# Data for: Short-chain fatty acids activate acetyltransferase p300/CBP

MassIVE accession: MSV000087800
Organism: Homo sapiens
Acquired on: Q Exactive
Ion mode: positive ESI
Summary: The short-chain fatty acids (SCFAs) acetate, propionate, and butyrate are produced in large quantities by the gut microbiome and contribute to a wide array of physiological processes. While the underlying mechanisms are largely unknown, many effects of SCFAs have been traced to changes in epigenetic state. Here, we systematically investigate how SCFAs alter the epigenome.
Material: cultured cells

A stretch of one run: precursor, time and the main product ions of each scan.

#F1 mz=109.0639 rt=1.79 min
{"mz": [60.058,63.018,67.055,68.998,82.066,83.061], "intensity": [51.4,100.0,2.2,8.8,4.4,3.7]}

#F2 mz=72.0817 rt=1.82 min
{"mz": [55.055,56.051,57.035,57.058,57.071,58.030,65.862,72.082], "intensity": [54.4,49.4,14.5,19.1,2.6,3.4,2.4,100.0]}

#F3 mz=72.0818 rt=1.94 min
{"mz": [53.040,55.055,56.051,56.059,57.058,70.066,72.082], "intensity": [2.8,55.8,6.6,1.2,18.8,8.1,100.0]}

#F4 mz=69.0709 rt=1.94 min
{"mz": [53.003,53.461,53.998,54.011,55.019,56.384,58.994,67.055,69.071], "intensity": [100.0,4.4,4.6,5.2,5.9,4.8,5.1,11.3,36.0]}

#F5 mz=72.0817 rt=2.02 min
{"mz": [55.055,56.051,57.035,57.058,72.082], "intensity": [62.6,50.7,17.4,19.6,100.0]}

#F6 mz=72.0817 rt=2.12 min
{"mz": [53.040,55.055,56.051,57.058,70.066,72.082], "intensity": [2.3,60.6,6.4,20.7,6.6,100.0]}

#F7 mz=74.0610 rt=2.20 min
{"mz": [51.107,55.055,56.051,57.035,57.058,59.294,59.441,72.046,72.082,74.061], "intensity": [1.2,18.2,17.7,8.4,7.7,1.2,1.3,1.5,29.3,100.0]}

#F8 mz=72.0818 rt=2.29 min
{"mz": [53.040,55.019,55.055,56.051,56.760,57.058,64.022,70.066,72.082], "intensity": [1.8,2.7,66.2,6.6,1.4,24.1,1.5,9.5,100.0]}

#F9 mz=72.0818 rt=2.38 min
{"mz": [54.764,55.055,55.323,56.051,57.035,57.058,57.071,57.942,58.030,64.192,72.082], "intensity": [4.3,55.1,4.3,74.7,11.1,23.9,10.5,4.8,7.0,4.6,100.0]}

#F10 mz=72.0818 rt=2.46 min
{"mz": [54.706,55.055,56.051,56.058,57.058,68.128,70.066,70.540,72.082], "intensity": [1.5,58.6,7.4,2.0,22.4,1.5,8.8,1.4,100.0]}

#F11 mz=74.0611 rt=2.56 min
{"mz": [54.095,55.055,56.051,57.035,57.046,57.059,58.030,65.591,72.082,74.061], "intensity": [1.3,15.7,17.5,3.3,2.1,6.2,2.4,1.4,25.6,100.0]}

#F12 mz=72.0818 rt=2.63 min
{"mz": [51.329,52.608,53.040,55.019,55.055,56.051,56.092,57.058,70.066,72.082], "intensity": [1.5,1.8,2.2,2.3,58.3,8.0,1.6,18.5,8.6,100.0]}

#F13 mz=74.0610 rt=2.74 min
{"mz": [51.050,55.055,56.051,56.181,57.035,57.058,58.030,70.511,72.082,74.061], "intensity": [1.3,12.2,15.8,1.7,1.7,2.5,1.6,1.3,25.8,100.0]}

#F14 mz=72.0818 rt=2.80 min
{"mz": [55.019,55.055,56.051,57.058,60.532,62.371,70.066,72.082], "intensity": [3.9,61.5,4.2,22.5,1.5,1.7,3.9,100.0]}

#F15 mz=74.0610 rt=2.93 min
{"mz": [55.055,56.051,57.035,57.059,57.071,58.030,66.468,67.988,70.438,72.082,74.061], "intensity": [12.9,19.5,3.2,5.7,2.6,1.8,1.3,1.5,1.3,23.3,100.0]}

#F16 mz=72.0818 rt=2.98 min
{"mz": [53.040,55.019,55.055,56.051,57.058,66.127,70.066,72.082], "intensity": [1.7,4.0,63.4,3.8,21.8,1.6,7.3,100.0]}

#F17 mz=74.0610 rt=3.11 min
{"mz": [51.224,55.055,56.051,56.248,57.035,57.058,58.030,68.435,69.702,72.045,72.082,74.061], "intensity": [1.4,13.9,15.6,1.3,3.2,6.5,2.5,1.6,1.4,1.7,20.6,100.0]}

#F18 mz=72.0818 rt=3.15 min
{"mz": [51.298,53.040,53.302,55.019,55.055,56.051,57.058,57.674,67.275,70.066,72.082], "intensity": [2.1,3.6,2.4,2.4,70.1,4.9,22.7,2.2,2.2,2.9,100.0]}

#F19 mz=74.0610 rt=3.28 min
{"mz": [55.055,56.051,57.035,57.058,57.071,58.030,72.082,74.061], "intensity": [16.0,18.0,3.4,3.2,3.6,2.3,21.1,100.0]}

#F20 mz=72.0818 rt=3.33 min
{"mz": [55.019,55.055,56.050,57.058,60.628,69.361,70.066,72.082], "intensity": [3.7,59.4,3.9,22.3,2.0,2.0,3.1,100.0]}

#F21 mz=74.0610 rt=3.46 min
{"mz": [50.906,55.055,56.051,57.035,57.046,57.058,57.071,58.030,72.082,74.061], "intensity": [1.6,11.3,16.1,3.9,1.7,4.1,2.6,2.5,22.9,100.0]}

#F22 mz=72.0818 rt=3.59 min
{"mz": [52.360,55.019,55.055,56.050,57.058,63.720,70.066,72.082], "intensity": [1.7,3.6,62.2,3.8,24.4,2.0,11.0,100.0]}

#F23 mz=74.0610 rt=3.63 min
{"mz": [50.636,51.777,55.055,56.051,57.035,57.058,57.437,58.030,62.621,63.814,72.082,74.061], "intensity": [1.1,1.1,12.3,13.7,2.8,3.4,1.1,2.3,1.2,1.2,18.9,100.0]}

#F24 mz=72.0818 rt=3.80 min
{"mz": [55.019,55.055,56.050,57.058,57.642,69.098,70.066,72.082], "intensity": [4.5,59.2,4.7,24.1,2.4,2.5,5.0,100.0]}

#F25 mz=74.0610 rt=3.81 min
{"mz": [53.176,55.055,56.051,57.035,57.058,57.071,58.030,58.491,61.211,62.963,72.082,74.061], "intensity": [1.9,11.2,15.3,3.5,3.1,2.7,2.5,1.4,1.5,1.6,20.8,100.0]}

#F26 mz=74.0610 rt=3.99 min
{"mz": [50.549,55.055,56.051,56.909,57.058,57.071,65.188,72.082,74.061], "intensity": [1.2,12.2,11.3,1.4,6.3,1.6,1.2,18.8,100.0]}

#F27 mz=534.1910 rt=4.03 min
{"mz": [55.086,56.966,77.096,99.124,178.055,204.035,222.045,223.048,240.055,351.101,369.113,370.115,387.118,499.695], "intensity": [2.1,2.2,2.6,3.0,3.6,6.6,90.5,4.1,46.0,11.5,100.0,19.8,4.1,3.0]}

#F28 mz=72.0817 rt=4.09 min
{"mz": [53.040,55.019,55.055,56.051,57.058,60.339,61.602,70.066,72.082], "intensity": [3.0,5.0,62.8,5.5,28.2,2.3,2.3,4.1,100.0]}

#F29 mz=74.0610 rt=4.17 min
{"mz": [52.418,55.055,55.861,56.051,56.985,57.035,57.058,58.030,72.082,74.061], "intensity": [1.8,10.5,1.7,14.6,1.4,3.5,3.3,1.6,16.4,100.0]}

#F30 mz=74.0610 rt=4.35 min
{"mz": [55.055,56.051,57.035,57.058,57.071,58.030,72.082,74.061], "intensity": [10.2,15.7,3.2,2.3,3.0,2.9,18.2,100.0]}

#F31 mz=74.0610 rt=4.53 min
{"mz": [50.248,51.777,53.040,55.055,56.051,57.035,57.058,58.030,59.525,72.082,74.061], "intensity": [1.2,1.1,1.5,13.7,13.9,2.5,6.4,3.0,1.4,16.9,100.0]}

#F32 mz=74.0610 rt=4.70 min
{"mz": [55.055,56.051,57.035,57.071,58.030,72.082,74.061], "intensity": [11.4,14.5,2.8,2.2,1.9,18.1,100.0]}

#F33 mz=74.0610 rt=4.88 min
{"mz": [54.729,55.055,56.051,57.035,57.046,57.058,57.071,57.847,72.082,74.061], "intensity": [1.5,10.5,15.5,3.0,1.4,2.3,2.2,1.4,14.1,100.0]}

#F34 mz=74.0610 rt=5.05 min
{"mz": [55.055,56.051,57.035,57.058,57.071,58.030,60.228,62.605,66.327,66.954,68.991,71.282,72.082,74.061], "intensity": [7.9,17.8,3.1,6.7,3.3,1.6,1.4,1.5,1.5,2.0,1.6,1.3,17.7,100.0]}

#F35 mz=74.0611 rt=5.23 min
{"mz": [55.055,56.051,57.035,57.046,57.058,57.071,58.030,58.062,72.082,74.061], "intensity": [9.2,14.5,2.6,1.9,3.0,2.3,1.8,1.5,17.5,100.0]}

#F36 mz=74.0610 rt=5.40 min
{"mz": [53.214,55.055,56.051,57.035,57.058,57.071,58.030,63.968,69.248,72.046,72.082,74.061], "intensity": [1.3,15.0,13.2,2.8,4.9,2.5,1.5,1.4,1.4,1.3,16.6,100.0]}

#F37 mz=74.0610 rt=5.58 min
{"mz": [55.055,56.051,57.035,57.058,57.071,58.030,61.953,72.082,74.061], "intensity": [10.4,11.3,2.0,2.5,2.9,1.7,1.4,15.6,100.0]}

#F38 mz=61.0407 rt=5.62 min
{"mz": [59.062,61.041], "intensity": [4.9,100.0]}

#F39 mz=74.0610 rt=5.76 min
{"mz": [53.811,55.055,56.051,57.035,57.058,57.071,71.298,72.082,74.061], "intensity": [1.6,9.4,10.9,2.5,2.6,8.6,1.4,12.1,100.0]}

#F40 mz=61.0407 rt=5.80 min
{"mz": [59.061,61.041], "intensity": [3.9,100.0]}

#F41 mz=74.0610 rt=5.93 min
{"mz": [53.004,55.055,56.051,57.035,57.058,57.071,72.082,74.061], "intensity": [1.6,15.0,7.8,3.4,4.4,4.6,17.8,100.0]}

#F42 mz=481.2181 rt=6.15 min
{"mz": [146.060,159.092,188.071,189.075,205.098], "intensity": [10.2,2.7,100.0,10.7,8.1]}

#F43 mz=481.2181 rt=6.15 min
{"mz": [146.061,159.092,188.071,189.075,205.098], "intensity": [10.7,2.4,100.0,13.0,10.2]}

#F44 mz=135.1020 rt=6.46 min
{"mz": [73.066,86.097,87.101,91.055], "intensity": [39.0,49.3,22.0,100.0]}

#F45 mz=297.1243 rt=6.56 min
{"mz": [211.058,219.148,220.151,271.080,297.125], "intensity": [4.0,100.0,8.7,2.1,15.5]}

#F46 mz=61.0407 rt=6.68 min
{"mz": [55.524,59.061,61.041], "intensity": [1.5,10.6,100.0]}

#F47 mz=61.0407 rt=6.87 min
{"mz": [51.410,51.413,58.796,59.061,61.041], "intensity": [1.0,1.2,1.2,12.4,100.0]}

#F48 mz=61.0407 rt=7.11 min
{"mz": [59.061,61.041], "intensity": [17.5,100.0]}

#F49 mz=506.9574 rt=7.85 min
{"mz": [97.029,136.062,200.934,227.065,280.899,296.953,329.015,348.071,410.028,426.992,428.036], "intensity": [21.4,100.0,16.9,2.8,12.4,9.0,7.3,2.7,13.2,4.3,7.5]}

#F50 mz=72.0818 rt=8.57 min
{"mz": [55.055,56.050,57.058,66.094,70.049,70.066,72.082], "intensity": [100.0,6.5,43.8,3.0,3.6,5.6,97.1]}

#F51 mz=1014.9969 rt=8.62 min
{"mz": [92.041,92.046,97.029,136.063,137.066,316.256,330.061,348.071,410.027,411.026,428.038], "intensity": [5.9,2.2,10.3,100.0,3.5,2.4,2.8,9.4,28.2,3.3,16.5]}
